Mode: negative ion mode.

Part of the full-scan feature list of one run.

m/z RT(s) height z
492.928 90 7.0e1 -
1182.185 90 6.6e1 -
158.894 90 6.6e1 -
487.927 90 6.3e1 -
490.931 90 6.3e1 -
933.938 90 4.1e1 -
810.882 90 3.4e1 -
932.916 90 3.3e1 -
318.900 91 7.3e2 1
316.901 91 5.5e2 -
683.990 91 5.5e2 1
315.901 91 5.0e2 -
312.901 91 4.1e2 -
317.903 91 3.6e2 -
320.904 91 3.5e2 1
314.900 91 3.3e2 -
673.994 91 1.7e2 -
162.894 91 1.6e2 -
406.957 91 1.6e2 -
402.946 91 1.1e2 -
160.893 91 1.1e2 -
493.923 91 1.1e2 -
159.895 91 1.0e2 -
507.934 91 1.0e2 -
671.991 91 8.3e1 -
250.944 91 7.3e1 -
161.895 91 7.0e1 -
601.030 91 6.6e1 -
298.893 91 6.5e1 -
578.962 91 6.5e1 -
297.896 91 5.9e1 -
294.891 91 5.8e1 -
580.965 91 5.7e1 -
296.892 91 4.2e1 -
302.894 91 4.0e1 -
299.892 91 3.9e1 -
463.797 91 3.0e1 -
1250.917 91 2.9e1 -
1121.042 92 5.7e2 1
680.983 92 2.8e2 -
